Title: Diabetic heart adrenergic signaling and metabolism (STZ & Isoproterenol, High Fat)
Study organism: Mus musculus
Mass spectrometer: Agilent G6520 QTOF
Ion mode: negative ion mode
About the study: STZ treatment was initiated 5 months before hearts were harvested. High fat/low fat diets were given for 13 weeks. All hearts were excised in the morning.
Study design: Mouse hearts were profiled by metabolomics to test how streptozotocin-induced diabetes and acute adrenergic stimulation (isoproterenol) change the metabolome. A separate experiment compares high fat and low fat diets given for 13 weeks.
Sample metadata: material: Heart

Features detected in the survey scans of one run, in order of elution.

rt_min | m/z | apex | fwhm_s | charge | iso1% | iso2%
11.40 | 635.325 | 1.1e3 | 76 | - | - | -
11.40 | 486.227 | 1.1e3 | 39 | - | - | -
11.40 | 458.199 | 8.9e2 | 22 | - | - | -
11.40 | 449.271 | 8.5e2 | 5 | - | - | -
11.40 | 290.059 | 7.4e2 | 11 | - | - | -
11.40 | 195.894 | 7.3e2 | 30 | - | - | -
11.40 | 234.982 | 7.1e2 | 12 | - | - | -
11.42 | 486.221 | 8.4e2 | 12 | - | - | -
11.42 | 465.124 | 8.0e2 | 24 | - | - | -
11.42 | 520.091 | 6.4e2 | 16 | - | - | -
11.44 | 529.262 | 9.7e2 | 54 | - | - | -
11.44 | 120.029 | 6.7e2 | 12 | - | - | -
11.45 | 367.224 | 1.0e3 | 39 | - | - | -
11.45 | 174.942 | 9.8e2 | 15 | - | - | -
11.47 | 332.084 | 8.9e2 | 5 | - | - | -
11.47 | 459.282 | 6.5e2 | 15 | - | - | -
11.49 | 474.221 | 8.5e2 | 19 | - | - | -
11.50 | 316.047 | 1.2e3 | 129 | - | - | -
11.50 | 177.026 | 9.4e2 | 10 | - | - | -
11.52 | 331.086 | 1.2e3 | 12 | - | - | -
11.52 | 501.242 | 1.2e3 | 28 | - | - | -
11.52 | 473.250 | 1.1e3 | 19 | - | - | -
11.52 | 346.077 | 1.0e3 | 33 | - | - | -
11.52 | 406.140 | 8.7e2 | 33 | - | - | -
11.52 | 416.252 | 8.2e2 | 7 | - | - | -
11.53 | 232.984 | 1.2e3 | 14 | - | - | -
11.53 | 233.030 | 9.1e2 | 6 | - | - | -
11.53 | 434.261 | 8.2e2 | 9 | - | - | -
11.53 | 490.251 | 6.9e2 | 11 | - | - | -
11.53 | 516.252 | 6.8e2 | 7 | - | - | -
11.55 | 449.268 | 1.1e3 | 10 | - | - | -
11.55 | 196.982 | 7.2e2 | 28 | - | - | -
11.57 | 390.106 | 9.8e2 | 28 | - | - | -
11.57 | 174.946 | 9.7e2 | 17 | - | - | -
11.57 | 415.162 | 7.7e2 | 6 | - | - | -
11.57 | 471.240 | 7.3e2 | 18 | - | - | -
11.57 | 545.267 | 6.7e2 | 18 | - | - | -
11.58 | 304.046 | 8.3e2 | 10 | - | - | -
11.58 | 195.892 | 7.4e2 | 13 | - | - | -
11.60 | 389.108 | 9.4e2 | 10 | - | - | -
11.60 | 287.893 | 6.7e2 | 14 | - | - | -
11.60 | 500.235 | 6.6e2 | 16 | - | - | -
11.62 | 463.256 | 1.0e3 | 13 | - | - | -
11.62 | 691.944 | 9.4e2 | 45 | - | - | -
11.62 | 416.245 | 9.2e2 | 13 | - | - | -
11.62 | 262.990 | 7.9e2 | 13 | - | - | -
11.62 | 505.245 | 7.6e2 | 12 | - | - | -
11.62 | 374.120 | 7.4e2 | 20 | - | - | -
11.63 | 431.154 | 9.1e2 | 9 | - | - | -
11.63 | 174.817 | 7.0e2 | 50 | - | - | -
11.65 | 402.119 | 1.2e3 | 64 | - | - | -
11.65 | 444.112 | 1.0e3 | 14 | - | - | -
11.65 | 991.909 | 8.5e2 | 113 | - | - | -
11.65 | 252.994 | 7.7e2 | 8 | - | - | -
11.65 | 193.043 | 7.4e2 | 15 | - | - | -
11.65 | 120.030 | 6.9e2 | 9 | - | - | -
11.65 | 406.220 | 6.5e2 | 12 | - | - | -
11.67 | 389.105 | 1.0e3 | 16 | - | - | -
11.67 | 304.049 | 9.2e2 | 12 | - | - | -
11.67 | 445.205 | 9.2e2 | 10 | - | - | -
11.67 | 444.218 | 9.2e2 | 23 | - | - | -
11.67 | 404.211 | 8.8e2 | 25 | - | - | -
11.68 | 232.982 | 1.1e3 | 25 | - | - | -
11.68 | 458.195 | 8.4e2 | 30 | - | - | -
11.68 | 177.025 | 7.9e2 | 14 | - | - | -
11.68 | 699.345 | 6.7e2 | 9 | - | - | -
11.68 | 619.311 | 6.4e2 | 13 | - | - | -
11.70 | 486.227 | 1.2e3 | 62 | - | - | -
11.70 | 485.235 | 7.4e2 | 24 | - | - | -
11.73 | 531.263 | 8.8e2 | 10 | - | - | -
11.73 | 390.229 | 8.2e2 | 14 | - | - | -
11.73 | 504.244 | 7.6e2 | 9 | - | - | -
11.75 | 390.115 | 8.6e2 | 15 | - | - | -
11.75 | 257.806 | 7.3e2 | 15 | - | - | -
11.75 | 268.886 | 7.0e2 | 14 | - | - | -
11.75 | 530.265 | 7.0e2 | 9 | - | - | -
11.75 | 417.158 | 6.6e2 | 18 | - | - | -
11.77 | 195.021 | 6.8e2 | 64 | - | - | -
11.77 | 637.321 | 6.6e2 | 26 | 1 | 53 | -
11.78 | 261.040 | 6.9e2 | 21 | - | - | -
11.80 | 146.018 | 1.1e3 | 45 | - | - | -
11.80 | 504.252 | 8.9e2 | 13 | - | - | -
11.80 | 527.254 | 7.6e2 | 39 | - | - | -
11.80 | 474.234 | 7.4e2 | 11 | - | - | -
11.80 | 691.951 | 7.3e2 | 17 | - | - | -
11.82 | 291.084 | 9.9e2 | 13 | - | - | -
11.82 | 346.074 | 8.8e2 | 9 | - | - | -
11.82 | 196.891 | 8.3e2 | 49 | - | - | -
11.83 | 358.141 | 6.8e2 | 17 | - | - | -
11.85 | 233.032 | 1.0e3 | 15 | - | - | -
11.85 | 361.171 | 8.7e2 | 13 | - | - | -
11.85 | 259.966 | 6.8e2 | 17 | - | - | -
11.85 | 275.038 | 6.5e2 | 10 | - | - | -
11.87 | 502.229 | 1.1e3 | 16 | - | - | -
11.87 | 288.051 | 1.1e3 | 65 | - | - | -
11.87 | 391.260 | 1.0e3 | 11 | - | - | -
11.87 | 135.885 | 9.5e2 | 14 | - | - | -
11.87 | 416.247 | 9.1e2 | 13 | - | - | -
11.87 | 521.084 | 8.6e2 | 16 | - | - | -
11.87 | 674.335 | 6.6e2 | 23 | - | - | -
11.87 | 514.248 | 6.6e2 | 11 | - | - | -
11.88 | 543.263 | 8.4e2 | 24 | - | - | -
11.88 | 446.219 | 8.3e2 | 20 | - | - | -
11.90 | 255.805 | 8.5e2 | 8 | - | - | -
11.90 | 671.309 | 8.2e2 | 38 | - | - | -
11.90 | 406.141 | 7.6e2 | 23 | - | - | -
11.90 | 697.320 | 7.3e2 | 43 | - | - | -
11.90 | 315.097 | 6.6e2 | 41 | - | - | -
11.90 | 516.251 | 6.5e2 | 20 | - | - | -
11.92 | 431.156 | 1.1e3 | 36 | - | - | -
11.92 | 192.057 | 1.1e3 | 83 | - | - | -
11.92 | 490.263 | 7.5e2 | 5 | - | - | -
11.92 | 221.829 | 7.3e2 | 24 | - | - | -
11.92 | 520.087 | 7.2e2 | 25 | - | - | -
11.92 | 367.053 | 6.7e2 | 18 | - | - | -
11.93 | 331.084 | 1.3e3 | 31 | - | - | -
11.93 | 463.255 | 1.1e3 | 13 | - | - | -
11.93 | 275.090 | 7.4e2 | 4 | - | - | -
11.93 | 367.220 | 6.5e2 | 12 | - | - | -
11.95 | 283.247 | 1.2e3 | 38 | - | - | -
11.95 | 285.083 | 1.2e3 | 33 | - | - | -
11.95 | 462.248 | 9.9e2 | 37 | - | - | -
11.95 | 521.089 | 8.5e2 | 12 | - | - | -
11.95 | 505.244 | 8.0e2 | 7 | - | - | -
11.95 | 663.323 | 6.8e2 | 69 | - | - | -
11.95 | 202.039 | 6.5e2 | 23 | - | - | -
11.97 | 291.081 | 1.1e3 | 7 | - | - | -
11.97 | 193.042 | 8.8e2 | 13 | - | - | -
11.97 | 474.223 | 7.9e2 | 12 | - | - | -
11.97 | 134.963 | 7.4e2 | 16 | - | - | -
11.98 | 332.088 | 8.0e2 | 5 | - | - | -
11.98 | 699.333 | 6.5e2 | 19 | - | - | -
12.02 | 232.979 | 1.2e3 | 14 | - | - | -
12.02 | 607.349 | 9.0e2 | 19 | - | - | -
12.02 | 390.111 | 7.9e2 | 9 | - | - | -
12.02 | 176.887 | 7.5e2 | 17 | - | - | -
12.03 | 502.233 | 1.0e3 | 18 | - | - | -
12.03 | 195.021 | 8.2e2 | 20 | - | - | -
12.03 | 272.868 | 8.0e2 | 64 | - | - | -
12.03 | 490.249 | 7.3e2 | 18 | - | - | -
12.05 | 318.130 | 7.9e2 | 24 | - | - | -
12.05 | 304.046 | 7.5e2 | 16 | - | - | -
12.05 | 984.959 | 7.3e2 | 36 | - | - | -
12.05 | 530.273 | 7.2e2 | 9 | - | - | -
12.05 | 545.260 | 6.4e2 | 27 | - | - | -
12.07 | 513.269 | 1.2e3 | 79 | - | - | -
12.07 | 432.236 | 8.8e2 | 11 | - | - | -
12.07 | 727.322 | 7.8e2 | 12 | - | - | -
12.07 | 361.167 | 7.7e2 | 28 | - | - | -
12.07 | 404.206 | 6.9e2 | 8 | - | - | -
12.07 | 261.110 | 6.8e2 | 34 | - | - | -
12.07 | 699.348 | 6.8e2 | 25 | - | - | -
12.08 | 196.982 | 7.9e2 | 34 | - | - | -
12.08 | 331.253 | 7.4e2 | 7 | - | - | -
12.08 | 372.116 | 7.2e2 | 9 | - | - | -
12.08 | 511.273 | 6.4e2 | 11 | - | - | -
12.10 | 527.256 | 1.0e3 | 25 | - | - | -
12.10 | 661.339 | 9.0e2 | 52 | - | - | -
12.10 | 520.088 | 7.4e2 | 27 | - | - | -
12.10 | 465.116 | 7.4e2 | 5 | - | - | -
12.10 | 729.326 | 6.7e2 | 39 | - | - | -
12.10 | 401.171 | 6.4e2 | 8 | - | - | -
12.12 | 391.260 | 1.1e3 | 19 | - | - | -
12.12 | 291.085 | 7.5e2 | 10 | - | - | -
12.12 | 671.317 | 6.7e2 | 7 | - | - | -
12.12 | 318.054 | 6.6e2 | 25 | - | - | -
12.12 | 333.087 | 6.5e2 | 11 | - | - | -
12.13 | 326.013 | 1.3e3 | 76 | - | - | -
12.13 | 463.253 | 1.2e3 | 15 | 1 | 44 | -
12.13 | 289.053 | 1.2e3 | 33 | - | - | -
12.13 | 233.028 | 9.0e2 | 20 | - | - | -
12.13 | 297.809 | 7.1e2 | 10 | - | - | -
12.13 | 374.122 | 6.8e2 | 24 | - | - | -
12.15 | 174.046 | 1.1e3 | 5 | - | - | -
12.15 | 435.263 | 1.0e3 | 25 | - | - | -
12.15 | 415.153 | 7.7e2 | 26 | - | - | -
12.15 | 414.229 | 7.1e2 | 17 | - | - | -
12.16 | 421.206 | 8.2e2 | 31 | - | - | -
12.16 | 543.268 | 8.0e2 | 32 | - | - | -
12.18 | 389.105 | 1.2e3 | 16 | - | - | -
12.18 | 196.891 | 1.1e3 | 34 | - | - | -
12.18 | 390.107 | 1.0e3 | 19 | - | - | -
12.18 | 177.026 | 9.3e2 | 15 | - | - | -
12.18 | 261.114 | 9.1e2 | 25 | - | - | -
12.18 | 458.193 | 8.4e2 | 17 | - | - | -
12.20 | 505.247 | 7.7e2 | 11 | - | - | -
12.20 | 217.088 | 6.4e2 | 83 | - | - | -
12.21 | 289.052 | 1.1e3 | 11 | - | - | -
12.21 | 255.807 | 1.0e3 | 135 | - | - | -
12.21 | 617.319 | 9.5e2 | 58 | - | - | -
12.21 | 475.263 | 9.3e2 | 14 | - | - | -
12.21 | 209.921 | 9.2e2 | 47 | - | - | -
12.21 | 491.244 | 8.4e2 | 37 | - | - | -
12.21 | 367.224 | 7.0e2 | 39 | - | - | -
12.21 | 259.966 | 6.7e2 | 13 | - | - | -
12.21 | 299.803 | 6.6e2 | 21 | - | - | -
12.23 | 285.084 | 1.1e3 | 10 | - | - | -
12.23 | 473.245 | 9.8e2 | 19 | - | - | -
12.25 | 530.273 | 8.7e2 | 11 | - | - | -
12.26 | 519.243 | 7.5e2 | 26 | - | - | -
12.28 | 168.825 | 1.2e3 | 126 | - | - | -
12.30 | 444.216 | 1.1e3 | 26 | - | - | -
12.30 | 341.014 | 8.6e2 | 33 | - | - | -
12.30 | 291.084 | 8.0e2 | 11 | - | - | -
12.30 | 261.042 | 7.1e2 | 20 | - | - | -
12.30 | 98.944 | 6.4e2 | 42 | - | - | -
12.31 | 444.111 | 8.8e2 | 21 | - | - | -
12.31 | 275.087 | 8.5e2 | 29 | - | - | -
12.31 | 275.037 | 8.0e2 | 27 | - | - | -
12.33 | 502.235 | 1.1e3 | 14 | - | - | -
12.33 | 195.019 | 7.8e2 | 17 | - | - | -
12.35 | 257.804 | 1.1e3 | 174 | - | - | -
12.35 | 176.971 | 9.8e2 | 33 | - | - | -
12.35 | 421.200 | 8.8e2 | 18 | - | - | -
12.35 | 474.233 | 8.7e2 | 9 | - | - | -
12.35 | 360.125 | 7.8e2 | 29 | - | - | -
12.35 | 499.251 | 7.7e2 | 18 | - | - | -
12.35 | 448.228 | 6.8e2 | 9 | - | - | -
12.36 | 297.806 | 9.9e2 | 70 | - | - | -
12.36 | 358.138 | 8.6e2 | 11 | - | - | -
12.36 | 192.060 | 8.5e2 | 10 | - | - | -
12.38 | 517.252 | 1.2e3 | 18 | - | - | -
12.38 | 230.903 | 7.3e2 | 38 | - | - | -
12.38 | 120.029 | 6.6e2 | 32 | - | - | -
12.40 | 174.818 | 8.4e2 | 62 | - | - | -
12.40 | 408.256 | 7.7e2 | 10 | - | - | -
12.40 | 636.329 | 7.4e2 | 15 | - | - | -
12.41 | 521.087 | 1.0e3 | 53 | - | - | -
12.41 | 471.234 | 8.7e2 | 36 | - | - | -
12.43 | 259.964 | 7.6e2 | 20 | - | - | -
12.45 | 505.252 | 9.7e2 | 25 | - | - | -
12.45 | 406.136 | 7.5e2 | 48 | - | - | -
12.45 | 729.331 | 6.7e2 | 12 | - | - | -
12.46 | 958.198 | 1.1e3 | 9 | - | - | -
12.46 | 156.940 | 8.1e2 | 11 | - | - | -
12.46 | 319.077 | 7.1e2 | 26 | - | - | -
12.46 | 545.269 | 7.1e2 | 19 | - | - | -
12.46 | 348.077 | 7.0e2 | 9 | - | - | -
12.48 | 475.264 | 8.6e2 | 13 | - | - | -
12.48 | 235.096 | 6.7e2 | 45 | - | - | -
12.50 | 404.210 | 9.5e2 | 24 | - | - | -
12.50 | 637.320 | 9.4e2 | 55 | - | - | -
12.50 | 607.345 | 8.9e2 | 15 | - | - | -
12.51 | 389.107 | 1.1e3 | 20 | - | - | -
12.51 | 391.258 | 1.0e3 | 7 | - | - | -
12.51 | 271.081 | 1.0e3 | 8 | - | - | -
12.51 | 462.240 | 8.9e2 | 10 | - | - | -
12.51 | 268.886 | 7.2e2 | 19 | - | - | -
12.51 | 257.909 | 6.7e2 | 8 | - | - | -
12.51 | 415.158 | 6.5e2 | 8 | - | - | -
12.53 | 233.029 | 1.1e3 | 22 | - | - | -
12.53 | 192.057 | 9.9e2 | 27 | - | - | -
12.53 | 699.338 | 7.0e2 | 8 | - | - | -
12.53 | 485.240 | 6.6e2 | 13 | - | - | -
12.53 | 414.235 | 6.4e2 | 14 | - | - | -
12.55 | 198.944 | 8.8e2 | 30 | - | - | -
12.55 | 490.259 | 8.8e2 | 9 | - | - | -
12.55 | 458.200 | 7.0e2 | 10 | - | - | -
12.55 | 310.886 | 6.7e2 | 50 | - | - | -
12.56 | 727.328 | 9.6e2 | 62 | - | - | -
12.56 | 419.184 | 7.6e2 | 21 | - | - | -
12.56 | 636.320 | 6.5e2 | 10 | - | - | -
12.58 | 444.115 | 9.5e2 | 28 | - | - | -
12.58 | 544.263 | 6.4e2 | 21 | - | - | -
12.60 | 460.219 | 7.9e2 | 9 | - | - | -
12.61 | 463.257 | 1.3e3 | 10 | - | - | -
12.61 | 434.271 | 1.2e3 | 58 | - | - | -
12.61 | 531.260 | 9.2e2 | 31 | - | - | -
12.61 | 176.974 | 7.2e2 | 12 | - | - | -
12.61 | 1004.968 | 6.9e2 | 42 | - | - | -
12.63 | 262.991 | 1.0e3 | 52 | - | - | -
12.63 | 516.256 | 8.9e2 | 13 | - | - | -
12.63 | 347.187 | 8.6e2 | 14 | 1 | 37 | -
12.63 | 691.330 | 6.8e2 | 31 | - | - | -
12.65 | 473.257 | 1.3e3 | 6 | - | - | -
12.65 | 198.941 | 9.9e2 | 4 | - | - | -
12.65 | 156.938 | 8.2e2 | 5 | - | - | -
12.66 | 292.875 | 1.2e3 | 38 | - | - | -
12.66 | 346.075 | 1.0e3 | 56 | - | - | -
12.66 | 475.274 | 9.9e2 | 8 | - | - | -
12.66 | 477.254 | 8.9e2 | 9 | - | - | -
12.66 | 421.208 | 8.6e2 | 19 | - | - | -
12.66 | 530.279 | 8.3e2 | 22 | - | - | -
12.66 | 431.153 | 7.9e2 | 9 | - | - | -
12.66 | 275.205 | 7.8e2 | 28 | - | - | -
12.68 | 474.222 | 9.5e2 | 44 | - | - | -
12.70 | 138.930 | 8.5e2 | 81 | - | - | -
12.70 | 291.083 | 8.3e2 | 47 | - | - | -
12.70 | 408.257 | 8.2e2 | 20 | - | - | -
12.70 | 319.074 | 7.0e2 | 16 | - | - | -
12.71 | 176.882 | 7.9e2 | 17 | - | - | -
12.71 | 663.312 | 7.2e2 | 10 | - | - | -
12.71 | 402.977 | 6.4e2 | 14 | - | - | -
12.75 | 486.227 | 1.0e3 | 13 | - | - | -
12.75 | 502.234 | 9.8e2 | 24 | - | - | -
12.75 | 347.193 | 8.5e2 | 28 | - | - | -
12.75 | 195.894 | 8.4e2 | 59 | - | - | -
12.75 | 275.038 | 7.4e2 | 7 | - | - | -
12.75 | 450.276 | 7.4e2 | 9 | - | - | -
12.75 | 367.224 | 6.9e2 | 34 | - | - | -
12.75 | 643.328 | 6.6e2 | 48 | - | - | -
12.75 | 619.312 | 6.5e2 | 26 | - | - | -
12.76 | 491.245 | 9.5e2 | 33 | - | - | -
12.78 | 462.247 | 1.0e3 | 9 | - | - | -
12.78 | 198.945 | 8.3e2 | 8 | - | - | -
12.78 | 174.817 | 7.2e2 | 62 | - | - | -
12.78 | 729.337 | 6.5e2 | 7 | - | - | -
12.80 | 404.209 | 1.2e3 | 14 | - | - | -
12.80 | 444.218 | 1.2e3 | 23 | - | - | -
12.80 | 390.233 | 1.2e3 | 66 | - | - | -
12.80 | 176.971 | 1.0e3 | 24 | - | - | -
12.80 | 661.341 | 8.3e2 | 49 | - | - | -
12.81 | 275.090 | 1.0e3 | 10 | - | - | -
12.81 | 607.353 | 8.7e2 | 20 | - | - | -
12.81 | 288.049 | 8.0e2 | 6 | - | - | -
12.81 | 360.119 | 6.5e2 | 10 | - | - | -
12.83 | 389.104 | 1.1e3 | 47 | - | - | -
12.83 | 116.920 | 9.8e2 | 44 | - | - | -
12.83 | 1159.945 | 9.2e2 | 88 | - | - | -
12.84 | 460.214 | 8.5e2 | 17 | - | - | -
12.84 | 278.136 | 7.9e2 | 41 | - | - | -
12.84 | 304.152 | 7.1e2 | 27 | - | - | -
12.86 | 390.108 | 9.7e2 | 57 | - | - | -
12.86 | 431.159 | 8.9e2 | 10 | - | - | -
12.86 | 421.201 | 8.4e2 | 11 | - | - | -
12.86 | 402.985 | 6.8e2 | 40 | - | - | -
12.88 | 504.254 | 9.0e2 | 31 | - | - | -
12.88 | 270.883 | 6.6e2 | 9 | - | - | -
12.89 | 289.055 | 1.0e3 | 14 | - | - | -
12.89 | 636.327 | 7.0e2 | 47 | - | - | -
12.89 | 520.093 | 6.5e2 | 9 | - | - | -
12.91 | 490.258 | 1.2e3 | 36 | - | - | -
12.91 | 475.269 | 9.7e2 | 22 | - | - | -
12.91 | 233.031 | 9.3e2 | 7 | - | - | -
12.91 | 208.057 | 8.3e2 | 67 | - | - | -
12.91 | 417.162 | 7.3e2 | 5 | - | - | -
12.91 | 333.085 | 6.8e2 | 20 | - | - | -
12.93 | 403.157 | 8.1e2 | 57 | - | - | -
12.93 | 196.982 | 8.0e2 | 25 | - | - | -
12.93 | 155.936 | 8.0e2 | 52 | - | - | -
12.93 | 275.039 | 7.5e2 | 9 | - | - | -
12.93 | 235.098 | 6.8e2 | 7 | - | - | -
12.93 | 423.251 | 6.7e2 | 33 | - | - | -
12.94 | 416.251 | 1.1e3 | 8 | - | - | -
12.94 | 271.086 | 1.0e3 | 8 | - | - | -
12.94 | 177.026 | 7.3e2 | 10 | - | - | -
12.94 | 699.343 | 7.0e2 | 25 | - | - | -
12.94 | 518.266 | 6.5e2 | 7 | - | - | -
12.96 | 460.205 | 9.7e2 | 9 | - | - | -
12.96 | 448.249 | 8.4e2 | 10 | - | - | -
12.96 | 415.154 | 7.8e2 | 33 | - | - | -
12.96 | 361.167 | 7.7e2 | 15 | - | - | -
12.96 | 543.263 | 7.2e2 | 37 | - | - | -
12.96 | 364.217 | 6.6e2 | 37 | - | - | -
12.98 | 326.011 | 1.2e3 | 44 | - | - | -
12.98 | 332.095 | 6.6e2 | 19 | - | - | -
12.99 | 502.238 | 1.2e3 | 50 | - | - | -
12.99 | 196.984 | 7.3e2 | 8 | - | - | -
13.01 | 446.210 | 1.1e3 | 4 | - | - | -
13.01 | 474.231 | 9.3e2 | 17 | - | - | -
13.01 | 365.204 | 9.1e2 | 60 | - | - | -
13.01 | 675.335 | 8.2e2 | 12 | - | - | -
13.03 | 491.246 | 1.0e3 | 13 | - | - | -
13.03 | 505.250 | 9.8e2 | 16 | - | - | -
13.03 | 391.255 | 9.2e2 | 11 | - | - | -
13.03 | 527.255 | 8.5e2 | 51 | - | - | -
13.04 | 636.187 | 8.5e2 | 36 | - | - | -
13.04 | 177.022 | 8.1e2 | 7 | - | - | -
13.04 | 374.119 | 7.6e2 | 5 | - | - | -
13.04 | 221.829 | 6.9e2 | 29 | - | - | -
13.06 | 476.297 | 8.7e2 | 5 | - | - | -
13.06 | 358.137 | 7.6e2 | 7 | - | - | -
13.06 | 663.325 | 7.4e2 | 31 | - | - | -
13.06 | 256.946 | 7.1e2 | 9 | - | - | -
13.08 | 432.243 | 1.2e3 | 88 | - | - | -
13.08 | 665.308 | 6.5e2 | 58 | - | - | -
13.09 | 262.990 | 9.3e2 | 12 | - | - | -
13.09 | 521.083 | 8.9e2 | 12 | - | - | -
13.09 | 530.278 | 8.3e2 | 4 | - | - | -
13.09 | 516.256 | 7.9e2 | 11 | - | - | -
13.09 | 360.126 | 7.5e2 | 32 | - | - | -
13.11 | 347.191 | 7.8e2 | 22 | - | - | -
13.11 | 163.828 | 7.4e2 | 34 | - | - | -
13.13 | 418.219 | 8.8e2 | 11 | - | - | -
13.13 | 637.177 | 8.7e2 | 27 | - | - | -
13.13 | 259.964 | 7.6e2 | 26 | - | - | -
13.13 | 514.258 | 6.6e2 | 8 | - | - | -
13.14 | 261.112 | 8.7e2 | 32 | - | - | -
13.14 | 304.046 | 8.6e2 | 41 | - | - | -
13.14 | 419.186 | 8.3e2 | 10 | - | - | -
13.14 | 268.888 | 7.7e2 | 14 | - | - | -
13.14 | 421.200 | 7.5e2 | 11 | - | - | -
13.14 | 697.320 | 6.6e2 | 20 | - | - | -
13.16 | 446.224 | 1.1e3 | 11 | - | - | -
13.16 | 316.044 | 9.9e2 | 6 | - | - | -
13.16 | 176.885 | 8.7e2 | 20 | - | - | -
13.16 | 499.251 | 7.5e2 | 8 | - | - | -
13.16 | 221.828 | 7.1e2 | 18 | - | - | -
13.16 | 618.314 | 7.0e2 | 40 | - | - | -
13.18 | 283.247 | 1.2e3 | 83 | - | - | -
